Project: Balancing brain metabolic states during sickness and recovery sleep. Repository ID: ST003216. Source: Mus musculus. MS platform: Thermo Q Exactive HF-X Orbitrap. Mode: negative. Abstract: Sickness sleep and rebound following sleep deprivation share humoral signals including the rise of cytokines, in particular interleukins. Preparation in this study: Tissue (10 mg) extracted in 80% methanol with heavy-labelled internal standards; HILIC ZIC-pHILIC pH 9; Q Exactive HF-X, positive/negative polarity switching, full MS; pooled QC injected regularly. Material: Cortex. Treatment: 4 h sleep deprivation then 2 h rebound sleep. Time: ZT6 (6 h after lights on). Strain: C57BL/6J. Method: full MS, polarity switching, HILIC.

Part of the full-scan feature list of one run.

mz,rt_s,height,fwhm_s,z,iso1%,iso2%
302.099,535,3.2e5,10,-,-,-
219.175,536,3.4e6,41,-,-,-
171.139,536,1.8e6,323,-,-,-
306.032,536,1.4e6,7,1,11,-
306.060,536,6.4e5,7,-,-,-
145.051,536,5.4e5,7,-,-,-
129.541,536,4.9e5,9,-,-,-
153.033,536,3.3e5,7,-,-,-
99.045,536,3.0e5,19,-,-,-
307.074,537,2.5e6,10,-,-,-
288.066,537,1.9e6,10,-,-,-
153.532,537,1.2e6,9,2,12,-
143.046,537,7.6e5,7,-,-,-
177.034,537,4.6e5,10,-,-,-
126.031,537,4.1e5,36,-,-,-
135.541,537,4.0e5,10,-,-,-
406.001,537,3.4e5,7,-,-,-
307.642,537,2.8e5,7,-,-,-
613.161,538,3.2e6,9,1,21,9
129.092,538,2.4e6,16,-,-,-
76.521,538,2.4e6,7,-,-,-
254.078,538,1.4e6,9,1,16,-
228.099,538,9.1e5,10,-,-,-
210.088,538,9.1e5,10,-,-,-
388.058,538,8.1e5,8,-,-,-
160.007,538,7.0e5,10,-,-,-
218.067,538,6.0e5,9,-,-,-
286.060,538,4.6e5,8,-,-,-
260.089,538,4.1e5,7,-,-,-
257.054,538,4.1e5,4,-,-,-
76.771,538,3.4e5,8,-,-,-
197.057,538,3.2e5,10,-,-,-
408.011,538,3.1e5,8,-,-,-
162.049,538,3.0e5,12,-,-,-
361.996,538,2.8e5,13,-,-,-
179.046,538,2.7e5,11,-,-,-
281.045,538,2.7e5,8,-,-,-
242.078,538,2.7e5,8,-,-,-
121.041,539,8.7e5,18,-,-,-
969.187,539,8.4e5,9,1,42,-
227.044,539,5.6e5,7,-,-,-
167.044,539,3.9e5,8,-,-,-
635.143,539,3.8e5,12,-,-,-
808.172,539,3.5e5,7,-,-,-
139.023,539,2.8e5,151,-,-,-
76.520,540,2.4e6,6,-,-,-
306.035,540,1.0e6,10,-,-,-
291.131,540,1.0e6,6,-,-,-
101.072,540,9.4e5,8,-,-,-
106.041,540,8.2e5,6,-,-,-
125.035,540,6.5e5,9,-,-,-
306.093,540,5.8e5,8,-,-,-
109.041,540,5.0e5,7,-,-,-
107.025,540,3.8e5,8,-,-,-
306.058,540,3.4e5,10,-,-,-
82.030,540,3.0e5,14,-,-,-
410.050,540,2.7e5,12,-,-,-
482.040,541,3.7e5,13,-,-,-
135.045,541,3.2e5,110,-,-,-
84.045,541,2.8e5,7,-,-,-
145.572,541,2.7e5,6,-,-,-
292.115,541,2.6e5,7,-,-,-
146.058,543,1.7e6,7,1,16,-
145.047,543,1.5e6,9,-,-,-
328.058,543,1.4e6,17,1,13,-
145.066,543,7.4e5,8,-,-,-
314.097,543,4.2e5,8,-,-,-
245.971,543,4.1e5,10,-,-,-
145.056,543,3.8e5,8,-,-,-
131.001,543,3.4e5,11,-,-,-
809.156,543,3.0e5,7,-,-,-
487.178,544,2.9e6,7,1,19,-
131.046,544,2.3e6,9,-,-,-
146.050,544,2.2e6,10,-,-,-
146.039,544,9.8e5,10,-,-,-
144.067,544,7.1e5,9,-,-,-
113.036,544,2.8e5,12,-,-,-
168.028,545,7.2e5,11,-,-,-
174.899,545,5.6e5,28,-,-,-
250.020,545,4.2e5,8,-,-,-
331.055,545,3.4e5,7,-,-,-
93.034,546,3.8e6,6,-,-,-
231.062,546,1.3e6,9,-,-,-
365.135,546,6.2e5,8,-,-,-
172.901,546,6.1e5,27,-,-,-
107.066,546,4.0e5,9,-,-,-
134.049,546,3.7e5,11,-,-,-
94.990,546,3.0e5,14,-,-,-
648.193,546,2.9e5,7,-,-,-
466.123,546,2.9e5,8,-,-,-
517.073,546,2.9e5,7,-,-,-
129.032,546,2.7e5,9,-,-,-
157.123,547,4.4e6,14,-,-,-
228.028,547,2.4e6,3,-,-,-
315.081,547,2.3e6,8,1,15,-
293.099,547,1.4e6,8,-,-,-
166.994,547,1.3e6,113,-,-,-
263.009,547,1.1e6,8,-,-,-
357.134,547,7.2e5,8,-,-,-
349.019,547,6.6e5,7,-,-,-
145.533,547,5.3e5,10,-,-,-
146.561,547,5.1e5,10,-,-,-
100.040,547,4.4e5,11,-,-,-
234.923,547,3.9e5,10,-,-,-
510.144,547,3.5e5,6,-,-,-
351.014,547,3.1e5,6,-,-,-
85.278,547,3.1e5,9,-,-,-
151.056,547,3.0e5,6,-,-,-
175.025,548,2.1e6,10,1,7,-
146.056,548,9.7e5,10,-,-,-
146.078,548,8.3e5,9,-,-,-
71.014,548,4.8e5,11,-,-,-
496.148,548,3.8e5,8,-,-,-
158.952,549,3.9e6,4,-,-,-
87.045,549,3.2e6,12,-,-,-
146.040,549,9.9e5,7,-,-,-
329.112,549,6.8e5,8,-,-,-
146.014,549,6.4e5,10,-,-,-
251.973,549,4.1e5,4,-,-,-
244.908,549,3.1e5,14,-,-,-
327.997,549,2.9e5,9,-,-,-
243.062,549,2.8e5,6,-,-,-
98.025,550,9.6e5,14,-,-,-
501.068,550,8.9e5,7,-,-,-
261.073,550,8.7e5,8,-,-,-
250.010,550,8.2e5,6,-,-,-
229.031,550,5.8e5,6,-,-,-
128.038,550,4.4e5,11,-,-,-
166.051,550,2.8e5,11,-,-,-
121.029,551,4.4e6,56,-,-,-
138.020,551,3.7e6,18,-,-,-
88.040,551,3.3e6,6,-,-,-
115.040,551,1.0e6,473,-,-,-
236.929,551,9.0e5,9,-,-,-
292.063,551,8.4e5,10,-,-,-
505.073,551,5.1e5,4,-,-,-
388.059,551,4.5e5,12,-,-,-
140.941,551,3.7e5,11,-,-,-
204.051,551,3.6e5,8,-,-,-
606.157,551,3.6e5,4,-,-,-
411.094,551,3.5e5,4,-,-,-
159.951,551,3.0e5,7,-,-,-
73.029,553,2.0e6,31,-,-,-
382.550,553,1.1e6,8,-,-,-
254.698,553,1.1e6,8,-,-,-
184.938,553,1.0e6,8,-,-,-
346.022,553,9.2e5,7,-,-,-
766.109,553,6.3e5,9,1,23,-
343.057,553,5.0e5,10,-,-,-
178.054,554,3.4e6,3,-,-,-
264.041,554,2.6e6,8,1,7,-
114.020,554,2.2e6,4,-,-,-
112.040,554,1.5e6,4,-,-,-
95.962,554,8.9e5,9,-,-,-
223.923,554,2.8e5,8,-,-,-
154.027,554,2.7e5,8,-,-,-
96.970,555,4.4e6,11,-,-,-
101.061,555,3.9e6,13,-,-,-
115.004,555,2.4e6,4,-,-,-
204.913,555,2.4e6,9,-,-,-
244.939,555,1.7e6,7,-,-,-
134.047,555,1.2e6,46,-,-,-
428.004,555,1.1e6,8,-,-,-
152.012,555,1.1e6,9,-,-,-
122.985,555,1.0e6,10,-,-,-
282.890,555,9.5e5,9,-,-,-
82.979,555,5.8e5,9,-,-,-
350.866,555,3.8e5,7,-,-,-
246.905,555,3.2e5,7,-,-,-
611.071,555,3.1e5,4,-,-,-
89.044,555,3.0e5,4,-,-,-
156.030,556,3.7e6,4,-,-,-
286.895,556,2.4e6,7,-,-,-
180.900,556,1.6e6,10,1,15,-
125.024,557,3.1e5,27,-,-,-
160.061,558,2.0e6,10,-,-,-
296.030,558,1.2e6,9,-,-,-
74.025,558,8.0e5,4,-,-,-
439.089,558,6.4e5,8,-,-,-
278.004,558,5.1e5,13,-,-,-
318.012,558,4.6e5,9,-,-,-
214.012,558,4.2e5,10,-,-,-
196.023,558,3.0e5,18,-,-,-
133.061,559,5.9e5,10,-,-,-
185.154,559,5.8e5,105,-,-,-
397.114,559,4.3e5,10,-,-,-
357.107,559,3.8e5,10,-,-,-
304.016,559,3.4e5,7,-,-,-
86.517,560,1.6e6,8,-,-,-
152.996,560,3.8e5,13,-,-,-
238.957,560,3.1e5,11,-,-,-
132.022,560,2.8e5,8,-,-,-
349.089,561,4.2e6,9,1,13,-
140.012,561,4.6e5,10,-,-,-
84.045,561,4.5e5,8,-,-,-
403.005,561,3.1e5,7,-,-,-
74.025,563,1.9e6,8,-,-,-
389.097,563,1.5e6,8,-,-,-
174.050,563,1.5e6,9,-,-,-
173.374,563,1.1e6,12,2,25,-
108.042,563,9.6e5,8,-,-,-
429.104,563,6.0e5,7,-,-,-
133.027,563,5.4e5,9,-,-,-
362.998,563,4.8e5,7,-,-,-
96.993,563,3.6e5,13,-,-,-
425.136,563,3.1e5,11,-,-,-
387.045,563,2.8e5,9,-,-,-
572.162,563,2.7e5,9,-,-,-
273.038,564,2.3e6,9,1,8,-
174.711,564,1.2e6,12,-,-,-
451.086,564,3.8e5,4,-,-,-
532.155,564,3.8e5,10,-,-,-
92.047,564,3.7e5,10,-,-,-
205.160,564,2.8e5,16,-,-,-
143.108,565,3.3e6,19,-,-,-
225.099,565,2.8e6,10,1,12,-
371.071,565,1.9e6,9,-,-,-
84.009,565,1.6e6,58,-,-,-
161.045,565,9.7e5,11,-,-,-
320.987,565,8.8e5,8,-,-,-
411.078,565,7.2e5,9,-,-,-
174.001,565,6.2e5,13,-,-,-
205.960,565,6.0e5,12,-,-,-
71.014,565,4.3e5,7,-,-,-
307.115,565,2.8e5,7,-,-,-
250.093,565,2.7e5,7,-,-,-
207.956,565,2.7e5,8,-,-,-
156.946,566,1.8e6,54,-,-,-
132.018,566,6.4e5,6,-,-,-
322.983,566,3.2e5,7,-,-,-
386.062,566,3.0e5,6,-,-,-
127.076,566,2.7e5,397,-,-,-
329.060,567,6.7e5,7,-,-,-
273.966,567,5.3e5,16,-,-,-
287.050,567,3.5e5,6,-,-,-
368.036,567,3.4e5,6,-,-,-
93.034,568,4.0e6,32,-,-,-
346.054,568,1.7e6,9,-,-,-
154.012,568,5.1e5,7,-,-,-
103.004,568,3.5e5,11,-,-,-
382.100,568,3.2e5,8,-,-,-
157.123,569,4.1e6,7,-,-,-
101.061,569,3.9e6,4,-,-,-
304.044,569,7.0e5,7,-,-,-
382.094,569,3.2e5,6,-,-,-
230.022,569,2.6e5,12,-,-,-
300.049,570,1.6e6,10,1,7,-
343.020,570,1.4e6,7,1,8,-
212.962,570,5.3e5,8,-,-,-
252.988,570,4.3e5,9,-,-,-
224.023,570,3.4e5,8,-,-,-
326.961,570,3.3e5,8,-,-,-
248.984,572,1.4e6,8,-,-,-
76.970,572,6.5e5,48,-,-,-
270.932,572,3.6e5,9,-,-,-
143.108,573,3.2e6,8,-,-,-
495.042,573,1.5e6,7,1,12,-
312.955,573,2.8e5,9,-,-,-
87.045,574,3.2e6,18,-,-,-
274.104,574,2.2e6,9,1,11,-
428.026,574,2.0e6,8,1,12,-
487.100,574,1.6e6,8,1,18,-
401.006,574,1.1e6,9,1,9,-
405.010,574,9.9e5,8,1,14,-
174.088,574,9.3e5,7,-,-,-
647.065,574,9.2e5,6,1,16,-
131.082,574,5.8e5,7,-,-,-
234.923,574,5.4e5,26,-,-,-
464.977,574,4.6e5,8,-,-,-
343.057,574,4.5e5,18,1,17,-
106.041,574,2.6e5,18,-,-,-
135.030,575,2.7e6,16,-,-,-
73.029,575,2.2e6,8,-,-,-
163.073,575,1.3e6,15,-,-,-
116.928,575,1.3e6,9,-,-,-
89.024,575,1.1e6,7,-,-,-
191.020,575,4.2e5,20,-,-,-
103.999,575,4.1e5,56,-,-,-
345.010,575,3.7e5,8,-,-,-
211.001,575,3.6e5,12,-,-,-
173.009,575,2.9e5,9,-,-,-
422.954,575,2.8e5,8,-,-,-
229.012,576,2.1e6,8,1,6,-
168.991,576,1.8e6,3,-,-,-
498.993,576,4.4e5,8,-,-,-
154.062,577,9.6e5,20,1,6,-
493.027,577,8.8e5,7,1,13,-
102.056,577,8.2e5,37,-,-,-
334.125,577,7.5e5,8,1,12,-
99.009,577,4.1e5,12,-,-,-
233.078,577,2.7e5,9,-,-,-
143.108,578,3.1e6,9,-,-,-
194.906,578,1.7e6,17,-,-,-
172.958,578,7.3e5,10,-,-,-
278.528,578,4.7e5,9,-,-,-
123.946,578,3.8e5,12,-,-,-
344.038,579,5.5e5,7,-,-,-
174.947,579,4.3e5,10,-,-,-
324.945,579,3.8e5,8,-,-,-
228.957,579,3.0e5,8,-,-,-
310.939,579,2.9e5,9,-,-,-
338.988,581,1.8e6,6,1,6,-
246.968,581,1.7e6,8,-,-,-
258.038,581,8.2e5,8,-,-,-
253.050,581,5.4e5,11,-,-,-
429.058,581,3.9e5,8,-,-,-
250.973,581,3.2e5,8,-,-,-
261.097,581,2.6e5,8,-,-,-
89.024,582,1.2e6,10,-,-,-
317.028,582,1.1e6,7,-,-,-
268.916,582,7.7e5,9,-,-,-
398.955,582,4.2e5,6,-,-,-
328.981,583,5.0e5,8,-,-,-
251.003,583,4.3e5,9,-,-,-
147.033,583,3.8e5,8,-,-,-
147.015,583,3.3e5,6,-,-,-
628.057,583,3.1e5,7,-,-,-
380.026,583,3.1e5,6,-,-,-
144.111,583,3.0e5,85,-,-,-
302.533,584,2.7e6,8,2,18,-
148.033,584,2.7e6,9,1,18,-
247.031,584,1.5e6,8,-,-,-
103.040,584,8.9e5,10,-,-,-
275.125,584,8.3e5,9,1,15,-
259.022,584,6.9e5,9,-,-,-
288.006,584,2.7e5,7,-,-,-
421.064,585,7.2e5,7,-,-,-
207.014,585,6.9e5,17,-,-,-
67.343,585,6.6e5,9,-,-,-
192.018,585,6.0e5,8,-,-,-
67.344,585,4.1e5,9,-,-,-
172.025,585,4.1e5,11,-,-,-
232.010,585,3.9e5,7,-,-,-
147.044,585,3.8e5,6,-,-,-
130.062,585,3.2e5,8,-,-,-
157.123,586,4.2e6,8,-,-,-
143.108,586,3.0e6,4,-,-,-
134.047,586,2.2e6,12,1,7,-
273.038,586,5.3e5,8,-,-,-
112.051,587,1.7e6,11,-,-,-
613.140,587,1.2e6,10,1,22,6
637.058,587,1.0e6,7,1,16,-
239.034,587,8.0e5,10,-,-,-
243.027,587,6.6e5,9,-,-,-
140.011,587,6.0e5,6,-,-,-
76.970,587,5.6e5,9,-,-,-
426.003,587,4.0e5,11,-,-,-
230.114,587,3.6e5,8,-,-,-
117.019,588,1.5e6,11,-,-,-
212.507,590,2.4e6,8,-,-,-
853.052,590,2.2e6,7,1,25,7
448.004,590,8.0e5,8,1,13,-
173.016,590,7.0e5,3,-,-,-
601.987,590,4.7e5,9,-,-,-
240.018,590,3.2e5,8,-,-,-
213.009,590,3.0e5,8,-,-,-
466.002,590,2.9e5,8,-,-,-
157.123,591,4.3e6,11,-,-,-
101.061,591,4.3e6,21,-,-,-
121.029,591,4.2e6,8,-,-,-
135.030,591,4.2e6,7,1,5,-
93.034,591,3.8e6,16,-,-,-
87.045,591,3.4e6,17,-,-,-
134.047,591,3.2e6,9,1,5,-
503.999,591,2.0e6,8,1,9,-
290.967,591,1.3e6,8,1,8,-
166.993,591,1.1e6,31,-,-,-
106.507,591,9.6e5,9,-,-,-
106.508,591,7.8e5,9,-,-,-
774.070,591,6.1e5,6,1,21,-
408.011,591,4.1e5,9,-,-,-
589.023,592,4.5e5,6,-,-,-
173.016,593,1.2e6,6,2,11,-
207.014,593,9.0e5,10,1,7,-
170.997,593,3.9e5,43,-,-,-
567.041,593,2.9e5,7,-,-,-
145.014,594,4.4e6,8,1,5,-
121.029,594,4.2e6,4,-,-,-
73.029,594,1.8e6,8,-,-,-
101.024,594,1.6e6,13,1,6,-
179.056,594,1.5e6,4,-,-,-
303.013,594,7.5e5,6,-,-,-
488.059,594,5.5e5,6,-,-,-
217.989,594,5.2e5,6,-,-,-
340.997,594,3.9e5,4,-,-,-
229.012,595,2.9e6,16,1,6,-
351.099,595,3.4e5,6,-,-,-
101.061,596,4.1e6,9,-,-,-
196.895,596,2.4e6,3,-,-,-
259.970,596,7.3e5,4,-,-,-
219.978,596,6.7e5,8,-,-,-
76.970,596,5.6e5,12,-,-,-
297.955,596,5.4e5,6,-,-,-
445.016,596,5.2e5,6,-,-,-
379.008,596,4.3e5,4,-,-,-
219.175,597,3.2e6,28,-,-,-
96.961,597,6.7e5,4,-,-,-
523.999,597,3.5e5,7,-,-,-
574.962,597,3.5e5,7,-,-,-
96.960,597,3.0e5,4,-,-,-
